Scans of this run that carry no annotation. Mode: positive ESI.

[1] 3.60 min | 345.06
<peak_mz>106.0414 123.0441 137.0596 138.0675 189.0907 285.0383 301.0338 312.0254 313.0337 314.0384 315.0127 329.0307 330.0364 331.0406 345.0599</peak_mz>
<intensity>4 5 14 23 4 10 3 4 100 16 11 6 92 11 71</intensity>

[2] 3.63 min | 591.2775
<peak_mz>64.9513 64.9549 275.0749 335.0942 377.1112 446.7691 549.2930 591.2765</peak_mz>
<intensity>4 9 2 12 2 2 2 100</intensity>

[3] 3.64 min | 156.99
<peak_mz>53.9397 72.9376 74.9380 78.9974 92.9483 97.0078 106.9921 110.0713 113.9636 114.9656 115.9641 125.0024 126.9553 133.9500 133.9744 144.9652</peak_mz>
<intensity>5 4 24 9 8 31 66 4 3 3 81 100 6 4 19 2</intensity>

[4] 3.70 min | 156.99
<peak_mz>53.9398 72.9376 73.9381 74.9380 78.9975 92.9485 97.0079 106.9922 110.0716 113.9639 114.9655 115.9642 125.0026 126.9555 133.9501 133.9746</peak_mz>
<intensity>6 4 2 26 9 9 29 61 4 4 3 92 100 7 3 22</intensity>

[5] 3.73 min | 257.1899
<peak_mz>55.0548 69.0705 83.0860 95.0858 97.1015 105.0698 109.1014 121.0649 123.1169 135.1167 147.0805 159.0808 161.0959 161.1328 173.0960 174.1003 175.1121 175.1475 187.1116 201.1268 234.9516 257.1899</peak_mz>
<intensity>12 28 14 12 22 11 16 65 17 7 36 24 60 7 100 7 22 21 47 31 19 18</intensity>

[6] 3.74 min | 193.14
<peak_mz>72.0449 100.0759 119.0492 120.0525 193.1416</peak_mz>
<intensity>4 8 100 18 12</intensity>

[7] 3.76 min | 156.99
<peak_mz>53.9398 72.9376 74.9380 78.9974 92.9483 97.0078 106.9921 110.0714 113.9635 114.9658 115.9641 125.0025 126.9554 133.9500 133.9745 144.9658</peak_mz>
<intensity>5 3 23 10 8 27 63 5 3 2 79 100 6 3 19 2</intensity>

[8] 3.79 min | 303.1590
<peak_mz>81.0700 95.0857 107.0858 109.1013 121.0646 121.1013 147.0434 149.0960 151.0386 165.0543 177.0894 181.0494 191.0703 203.0701 207.0655 208.8826 217.0851 221.0801 226.8929 233.0815 285.1480 303.1585</peak_mz>
<intensity>10 8 7 100 6 8 8 6 21 72 6 8 7 13 7 27 10 19 26 10 40 9</intensity>

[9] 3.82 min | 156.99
<peak_mz>53.9397 72.9377 74.9380 78.9974 92.9484 97.0078 106.9921 110.0714 113.9637 114.9652 115.9641 125.0025 126.9553 133.9500 133.9745 144.9659</peak_mz>
<intensity>4 4 30 10 9 26 59 5 4 3 100 96 5 4 22 2</intensity>

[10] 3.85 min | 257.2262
<peak_mz>69.0703 81.0703 93.0703 95.0858 105.0700 107.0856 109.1013 111.1169 119.0854 121.1010 123.1167 133.1011 135.1166 147.1165 149.1322 161.1323 163.1479 175.1479 185.1325 187.1479 201.1634 257.2260</peak_mz>
<intensity>8 23 10 37 20 15 33 11 15 18 13 18 31 26 21 33 11 43 11 13 46 100</intensity>

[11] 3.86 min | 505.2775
<peak_mz>77.8981 85.8787 93.0707 185.0418 258.9133 278.2382 343.2223 442.0050 505.2765</peak_mz>
<intensity>1 1 1 58 2 2 2 2 100</intensity>

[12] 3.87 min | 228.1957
<peak_mz>55.0549 57.0705 67.0548 69.0704 81.0703 83.0860 85.0650 93.0701 95.0858 96.0894 97.0650 97.1015 105.0699 107.0859 109.1013 110.1052 111.0807 119.0855 123.1169 133.1009 175.1478 212.0650</peak_mz>
<intensity>19 6 29 23 42 44 5 11 100 6 8 24 7 4 61 6 9 17 9 13 23 31</intensity>

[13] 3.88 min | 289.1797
<peak_mz>55.0549 83.0858 85.0651 95.0859 99.0807 137.0594 163.0750 171.0796 175.0751 177.0907 187.0745 189.0906 191.1062 201.0908 203.1064 205.1221 215.1064 217.1220 229.1219 231.1377 253.1578 271.1687</peak_mz>
<intensity>14 16 21 10 10 33 74 11 13 100 10 69 22 40 54 18 19 10 12 15 12 41</intensity>

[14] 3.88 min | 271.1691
<peak_mz>95.0857 109.1014 137.0594 145.0641 151.0752 163.0750 164.0784 175.0751 177.0907 187.0750 189.0904 191.1060 197.0955 201.0906 211.1111 215.1065 225.1634 228.1132 229.1214 242.1294 253.1584 271.1686</peak_mz>
<intensity>28 18 14 12 9 100 11 12 93 12 15 13 10 42 16 40 14 8 28 12 26 70</intensity>

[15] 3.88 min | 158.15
<peak_mz>55.9350 57.0705 72.9376 73.9454 76.9334 78.9974 88.9688 90.9480 97.0079 102.0915 106.9921 107.9506 114.9716 117.9595 125.0025 125.9609 128.9507 135.9452 135.9699 146.9611 153.9557 158.1537</peak_mz>
<intensity>36 11 5 3 5 8 6 9 18 44 45 7 7 16 61 6 45 24 4 16 10 100</intensity>

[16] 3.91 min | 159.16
<peak_mz>55.9351 57.0705 72.9376 73.9454 76.9335 88.9688 90.9480 102.0916 103.0949 106.9921 107.9506 113.9639 114.9716 117.9596 125.0025 125.9610 128.9508 135.9453 135.9696 146.9612 153.9558 159.1573</peak_mz>
<intensity>73 28 11 6 9 13 18 100 10 8 14 6 11 33 10 11 85 44 8 34 20 39</intensity>

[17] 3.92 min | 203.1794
<peak_mz>64.9781 67.0547 69.0704 81.0703 84.9601 91.0543 93.0702 95.0858 105.0701 107.0857 109.1014 119.0856 120.0889 121.1011 123.1168 133.1010 135.1168 147.1167 161.1323 175.1481 180.9837 203.1792</peak_mz>
<intensity>7 5 10 18 14 5 14 57 31 35 45 60 6 18 7 36 2 55 23 21 6 100</intensity>

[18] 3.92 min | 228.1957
<peak_mz>55.0549 67.0548 69.0704 71.0497 81.0703 83.0859 85.0651 93.0700 95.0858 97.0652 97.1015 107.0859 109.1013 111.0807 119.0858 123.1167 133.1011 137.0959 147.1168 151.1481 175.1480 212.0652</peak_mz>
<intensity>21 30 24 5 43 39 5 11 100 7 24 5 61 6 9 9 11 5 8 5 21 13</intensity>

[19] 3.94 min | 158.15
<peak_mz>55.9350 57.0705 72.9376 73.9454 76.9334 78.9974 88.9688 90.9480 97.0078 102.0915 106.9921 107.9506 114.9716 117.9595 125.0025 125.9610 128.9507 135.9451 135.9694 146.9611 153.9556 158.1537</peak_mz>
<intensity>58 9 8 6 8 11 10 13 31 35 67 11 11 27 100 8 71 36 6 28 16 82</intensity>

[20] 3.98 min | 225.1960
<peak_mz>61.0402 83.0858 100.1123 101.1156 143.1176 156.9753 165.0063 192.9113 220.9060 225.1957</peak_mz>
<intensity>9 12 76 4 19 4 2 3 2 100</intensity>

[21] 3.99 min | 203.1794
<peak_mz>69.0702 81.0702 84.9600 91.0551 93.0703 95.0857 102.9707 105.0702 107.0855 109.1012 119.0854 121.1012 123.1167 133.1011 147.1166 157.1016 161.1320 162.9733 175.1479 180.9839 196.2445 203.1792</peak_mz>
<intensity>5 20 42 4 15 54 5 28 31 43 23 19 12 34 56 4 23 6 12 11 3 100</intensity>

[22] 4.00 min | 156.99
<peak_mz>53.9397 72.9376 74.9380 78.9974 92.9484 97.0078 102.0916 106.9921 110.0714 113.9637 114.9662 115.9641 125.0024 126.9553 133.9498 133.9744 144.9657</peak_mz>
<intensity>5 4 31 10 11 28 8 65 5 4 3 96 100 6 3 23 2</intensity>

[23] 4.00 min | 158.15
<peak_mz>55.9350 72.9376 73.9454 76.9334 78.9974 88.9688 89.9401 90.9479 97.0078 102.0915 106.9921 107.9505 114.9716 117.9595 125.0025 125.9609 128.9507 135.9451 135.9695 146.9611 153.9556 158.1537</peak_mz>
<intensity>61 8 5 10 12 11 4 12 33 13 67 11 11 31 100 9 72 38 7 29 17 29</intensity>

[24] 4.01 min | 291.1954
<peak_mz>55.0549 57.0342 67.0547 79.0546 81.0703 93.0703 95.0858 97.1014 105.0700 107.0856 109.0649 117.0698 119.0856 121.0648 125.0962 131.0854 135.0803 145.1009 147.0801 157.1009 161.0957 273.1844</peak_mz>
<intensity>30 28 30 43 62 40 31 31 33 38 41 32 75 25 23 47 100 48 57 25 31 29</intensity>

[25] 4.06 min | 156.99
<peak_mz>53.9397 72.9376 74.9380 78.9974 92.9484 97.0078 102.0915 106.9921 110.0713 113.9637 114.9660 115.9641 125.0024 126.9552 133.9502 133.9744 144.9653</peak_mz>
<intensity>4 4 33 9 10 27 5 58 5 4 3 100 93 4 3 25 2</intensity>

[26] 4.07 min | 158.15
<peak_mz>55.9350 72.9376 73.9454 76.9334 78.9974 88.9688 89.9401 90.9480 97.0078 102.0916 106.9921 107.9506 114.9715 117.9595 125.0025 125.9610 128.9507 135.9452 135.9695 146.9611 153.9557 158.1537</peak_mz>
<intensity>54 8 5 7 11 10 3 12 30 8 63 10 10 29 100 8 70 33 6 27 17 18</intensity>

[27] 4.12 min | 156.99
<peak_mz>53.9397 64.0215 72.9375 74.9380 78.9974 92.9483 97.0078 102.0914 106.9921 110.0713 113.9636 114.9665 115.9641 125.0024 126.9552 133.9503 133.9744 144.9657</peak_mz>
<intensity>3 4 4 31 10 10 27 4 59 4 3 2 100 97 6 3 24 2</intensity>

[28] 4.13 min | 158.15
<peak_mz>55.9350 72.9376 73.9455 76.9334 78.9974 88.9687 89.9401 90.9480 97.0078 102.0915 106.9921 107.9506 114.9716 117.9595 125.0025 125.9609 128.9507 135.9452 135.9696 146.9610 153.9557 158.1536</peak_mz>
<intensity>52 8 5 10 12 9 4 12 31 5 65 10 9 32 100 8 65 33 8 26 15 15</intensity>

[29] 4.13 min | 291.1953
<peak_mz>55.0549 67.0547 79.0546 81.0703 83.0859 91.0544 93.0701 95.0857 97.1014 105.0700 107.0494 107.0859 117.0700 119.0855 125.0959 131.0853 135.0806 143.0853 145.1010 147.0801 161.0957 273.1828</peak_mz>
<intensity>40 40 34 64 31 35 37 25 48 26 24 44 31 100 30 36 30 24 45 79 29 32</intensity>

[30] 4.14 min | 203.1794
<peak_mz>64.0382 67.0548 69.0705 81.0703 83.0858 84.9601 91.0544 93.0701 95.0858 105.0700 107.0857 109.1013 119.0855 121.1012 123.1168 133.1011 135.1168 147.1166 148.1195 161.1322 175.1479 203.1792</peak_mz>
<intensity>6 5 5 19 3 6 3 11 56 16 32 37 16 19 7 19 3 40 4 15 9 100</intensity>

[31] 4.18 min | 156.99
<peak_mz>53.9397 64.0182 72.9376 74.9380 78.9974 92.9483 97.0078 102.0915 106.9921 110.0713 113.9637 114.9668 115.9641 125.0025 126.9554 133.9501 133.9745</peak_mz>
<intensity>3 3 3 28 9 10 24 3 54 4 3 3 100 86 5 2 23</intensity>

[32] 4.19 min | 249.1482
<peak_mz>69.0703 81.0703 95.0857 113.0233 119.0858 121.1011 123.1167 145.1009 147.1168 161.1318 179.0700 185.9283 189.1267 193.0856 194.1172 203.9380 207.1377 208.9434 226.9279 226.9538 231.1374 249.1480</peak_mz>
<intensity>17 12 11 26 6 28 22 6 28 13 31 7 14 11 5 14 81 15 6 20 13 100</intensity>

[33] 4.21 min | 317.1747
<peak_mz>64.9616 69.0704 97.0650 99.0807 109.1014 137.0959 151.0748 151.1115 159.0803 165.0544 165.0906 166.0577 179.1066 189.0911 191.1060 205.0858 215.1068 231.1013 239.1428 267.1376 271.1688 317.1744</peak_mz>
<intensity>9 6 16 5 31 16 8 29 41 100 9 6 19 5 12 21 8 8 7 5 5 38</intensity>

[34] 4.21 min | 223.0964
<peak_mz>56.9654 58.0658 62.0190 71.9298 72.9373 93.0702 95.0495 107.0854 114.9483 132.9593 137.9642 149.0231 150.0262 155.9745 156.9821 159.9459 165.0544 174.9929 177.0538 177.9560 200.9718 215.8277</peak_mz>
<intensity>2 3 24 4 2 3 9 3 3 8 4 100 5 65 18 8 3 4 5 42 15 2</intensity>

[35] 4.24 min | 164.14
<peak_mz>55.9350 72.9376 84.9600 90.9481 92.0259 95.0857 100.0245 107.0857 113.9638 116.9722 121.0285 131.9742 140.9998 164.1431</peak_mz>
<intensity>4 19 2 8 3 2 3 3 69 7 2 23 3 100</intensity>

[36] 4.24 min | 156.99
<peak_mz>53.9397 72.9376 74.9380 78.9975 92.9484 97.0078 102.0915 106.9921 110.0716 113.9639 114.9661 115.9641 125.0025 126.9554 133.9503 133.9745</peak_mz>
<intensity>4 4 30 9 10 22 3 49 4 3 3 100 77 4 2 23</intensity>

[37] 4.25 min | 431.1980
<peak_mz>119.0602 195.0913 220.0867 221.0899 237.1131 238.1180 313.1443 314.1479 431.1974</peak_mz>
<intensity>3 11 100 10 22 2 54 9 89</intensity>

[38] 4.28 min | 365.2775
<peak_mz>113.0595 123.1157 126.0526 169.2175 240.2318 241.2341 262.2138 263.2188 307.2716 308.2742 319.0094 365.2777</peak_mz>
<intensity>3 2 85 2 69 5 38 2 100 12 2 5</intensity>

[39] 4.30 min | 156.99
<peak_mz>53.9397 72.9376 74.9380 78.9975 92.9484 97.0079 102.0915 106.9921 110.0714 113.9638 114.9664 115.9642 125.0025 126.9554 131.9741 133.9745</peak_mz>
<intensity>3 4 30 9 10 25 2 53 4 4 3 100 82 5 2 25</intensity>

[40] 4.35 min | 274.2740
<peak_mz>57.0703 69.0703 70.0654 71.0860 79.0215 81.0701 88.0758 93.0703 105.0699 106.0864 107.0859 119.0855 121.1008 131.0850 133.1006 145.1005 147.1165 159.1167 191.0703 230.2478 256.2636 274.2735</peak_mz>
<intensity>5 2 2 1 2 3 10 2 6 13 1 6 2 2 4 2 5 3 2 2 11 100</intensity>

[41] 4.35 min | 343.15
<peak_mz>165.0543 183.1741 240.2318 241.2350 266.1293 283.0957 284.1015 297.1114 297.1479 298.1192 299.1232 315.1586 325.1445</peak_mz>
<intensity>10 4 100 9 3 5 7 23 17 22 8 5 3</intensity>

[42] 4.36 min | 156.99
<peak_mz>53.9397 72.9376 74.9380 78.9974 92.9484 97.0079 102.0915 106.9921 110.0714 113.9637 114.9669 115.9641 125.0025 126.9554 133.9504 133.9745</peak_mz>
<intensity>3 3 29 9 10 25 2 51 4 3 2 100 80 4 2 24</intensity>

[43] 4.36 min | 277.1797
<peak_mz>57.0705 93.0700 121.1008 179.1065 219.1375 235.1689 236.1722 277.1792</peak_mz>
<intensity>12 3 2 7 2 100 13 28</intensity>

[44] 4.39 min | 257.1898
<peak_mz>93.0702 95.0859 107.0857 109.1012 119.0856 121.1011 135.0802 143.0858 145.1008 157.1009 159.1166 171.1166 173.1322 183.1165 187.1118 197.1321 199.1479 201.1270 213.1630 215.1788 239.1792 257.1895</peak_mz>
<intensity>16 19 20 16 24 100 20 16 29 39 33 20 55 26 14 20 57 19 21 20 16 80</intensity>

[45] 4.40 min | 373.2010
<peak_mz>69.0703 71.0496 109.1013 159.0804 171.0803 199.0748 203.0703 213.0909 215.0705 217.0857 225.1265 226.2167 235.0960 257.1175 269.1165 285.1482 286.1508 287.1267 337.1796 355.1896 356.1933 373.2003</peak_mz>
<intensity>4 9 22 13 12 9 22 8 12 25 9 9 14 28 18 59 9 11 19 100 15 17</intensity>

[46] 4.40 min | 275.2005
<peak_mz>85.0652 93.0702 95.0858 105.0699 107.0857 111.0803 119.0856 121.1013 131.0853 133.1011 135.0803 145.1011 147.1167 157.1006 159.1165 173.1323 174.1364 183.1163 199.1477 201.1275 235.1688 275.2002</peak_mz>
<intensity>17 25 24 21 31 19 30 36 27 31 28 26 20 28 41 76 24 16 23 18 100 17</intensity>

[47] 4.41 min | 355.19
<peak_mz>69.0702 81.0702 95.0857 107.0856 199.0748 201.0907 203.0707 205.0849 217.0854 218.0898 218.8687 235.0967 241.0865 269.1183 273.1108 281.1160 295.1324 299.1268 308.8989 325.1802 337.1802 355.1898</peak_mz>
<intensity>9 30 9 13 27 9 14 11 83 10 9 65 24 9 10 30 10 22 37 9 40 100</intensity>

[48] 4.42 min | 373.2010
<peak_mz>57.0341 64.0527 71.0496 81.0702 109.1013 159.0802 171.0804 199.0752 203.0700 215.0699 217.0859 226.2157 235.0966 257.1169 269.1165 285.1485 286.1508 287.1271 337.1772 355.1902 356.1938 373.1989</peak_mz>
<intensity>18 33 15 10 23 17 15 17 25 16 43 22 10 24 17 63 26 10 20 100 38 11</intensity>

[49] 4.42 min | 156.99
<peak_mz>53.9397 72.9376 74.9380 78.9974 92.9484 97.0079 102.0916 106.9921 110.0714 113.9639 114.9661 115.9641 125.0025 126.9554 133.9745</peak_mz>
<intensity>3 3 30 7 11 22 3 50 4 4 3 100 78 4 27</intensity>

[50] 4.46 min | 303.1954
<peak_mz>57.0705 74.0604 83.0857 95.0858 109.1016 121.1008 122.0813 149.0596 150.0632 175.0752 175.1116 187.1115 191.1063 199.1117 200.1146 208.8822 213.1266 226.8930 256.2142 267.1744 285.1850 303.1951</peak_mz>
<intensity>1 1 1 1 1 2 1 18 1 2 1 1 1 12 1 1 1 1 1 2 1 100</intensity>

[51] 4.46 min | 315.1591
<peak_mz>60.0450 65.9786 69.0704 85.0650 95.0860 171.0813 189.0544 197.0956 203.0711 213.0909 215.0699 215.1069 217.0856 219.1013 231.1010 241.0854 255.1013 255.1378 259.0959 297.1481 298.1516 315.1584</peak_mz>
<intensity>5 5 22 9 5 5 6 6 11 11 6 10 22 10 5 38 5 10 33 100 6 30</intensity>

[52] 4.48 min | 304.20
<peak_mz>57.0704 71.0861 74.0606 85.1015 93.9332 95.0859 109.1010 121.1013 122.0813 149.0595 150.0630 175.0755 187.1114 199.1114 200.1150 201.1279 208.8834 213.1282 225.1268 226.8928 267.1727 304.1985</peak_mz>
<intensity>2 2 2 2 1 2 2 8 2 58 9 3 2 36 9 3 2 2 2 6 3 100</intensity>

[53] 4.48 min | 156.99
<peak_mz>53.9398 72.9377 74.9380 78.9975 92.9484 97.0079 102.0916 106.9921 110.0714 113.9638 114.9653 115.9641 116.9715 125.0025 126.9554 133.9506 133.9745</peak_mz>
<intensity>3 3 30 8 11 20 2 46 4 3 3 100 2 69 3 2 24</intensity>

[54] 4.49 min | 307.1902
<peak_mz>55.0547 57.0341 67.0548 81.0702 83.0496 91.0545 93.0700 95.0860 105.0698 107.0494 107.0854 111.0441 119.0855 121.0284 121.1010 135.0799 145.1003 147.0802 177.1265 205.1578 261.1833 289.1790</peak_mz>
<intensity>10 24 9 20 65 7 8 7 7 7 8 100 7 5 6 7 6 17 5 6 6 5</intensity>

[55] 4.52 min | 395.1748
<peak_mz>96.0810 98.0967 99.0999 182.1539 311.1170 312.1183 395.1732</peak_mz>
<intensity>3 100 5 18 58 6 4</intensity>

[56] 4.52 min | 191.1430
<peak_mz>69.0704 83.0860 93.0699 95.0859 105.0700 105.9631 107.0856 109.1013 119.0854 121.1011 131.0852 133.1011 134.1042 135.0804 135.1167 145.1006 147.1168 149.0961 149.1322 163.0273 173.1322 191.1427</peak_mz>
<intensity>9 6 9 12 25 13 17 9 8 18 24 100 8 16 14 11 14 8 32 7 26 28</intensity>

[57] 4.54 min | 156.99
<peak_mz>53.9397 72.9377 74.9380 78.9975 92.9484 97.0079 102.0917 106.9921 110.0714 113.9637 115.9642 125.0025 126.9555 133.9745</peak_mz>
<intensity>2 3 29 6 11 20 2 41 3 3 100 66 3 23</intensity>

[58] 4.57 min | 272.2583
<peak_mz>57.0705 58.0658 71.0860 72.0584 85.1016 95.0857 100.0759 101.0791 104.0708 109.1011 135.0809 171.1163 254.2477 272.2580</peak_mz>
<intensity>12 20 10 2 3 3 75 2 39 3 2 2 3 100</intensity>

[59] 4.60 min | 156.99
<peak_mz>53.9397 72.9376 74.9380 78.9974 92.9484 97.0079 106.9921 110.0713 113.9638 114.9660 115.9641 116.9609 125.0025 126.9554 133.9745</peak_mz>
<intensity>2 2 30 6 11 19 40 3 3 2 100 2 62 3 25</intensity>

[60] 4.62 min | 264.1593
<peak_mz>57.0705 93.0337 95.0494 111.0442 123.0440 124.0472 149.0231 166.0497 167.0535 264.1586</peak_mz>
<intensity>17 4 23 12 97 4 21 100 8 16</intensity>

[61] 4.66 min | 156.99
<peak_mz>72.9375 74.9380 78.9974 92.9484 97.0078 106.9921 110.0714 113.9638 114.9653 115.9641 125.0025 126.9553 133.9744</peak_mz>
<intensity>3 29 5 10 17 36 3 3 3 100 55 3 22</intensity>

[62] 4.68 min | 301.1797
<peak_mz>81.0703 95.0857 97.0649 107.0858 109.1011 119.0856 135.0804 137.0957 145.1010 147.1165 149.0594 175.1116 187.1119 189.0909 199.1115 203.1069 215.1066 241.1577 243.1379 255.1748 255.2103 301.1795</peak_mz>
<intensity>1 3 2 1 5 3 1 3 1 2 12 8 1 4 8 1 3 1 1 3 4 100</intensity>

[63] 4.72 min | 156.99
<peak_mz>72.9376 74.9380 78.9974 92.9484 97.0078 106.9921 110.0714 115.9641 116.9717 125.0025 126.9551 133.9745</peak_mz>
<intensity>2 32 8 11 19 41 3 100 2 64 3 24</intensity>

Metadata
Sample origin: Euphorbiaceae
Instrument: Q-Exactive Plus
Preparation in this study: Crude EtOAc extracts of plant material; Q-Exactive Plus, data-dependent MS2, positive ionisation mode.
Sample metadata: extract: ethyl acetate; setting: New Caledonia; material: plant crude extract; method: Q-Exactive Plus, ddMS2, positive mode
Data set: New Caledonian Euphorbiaceae part1
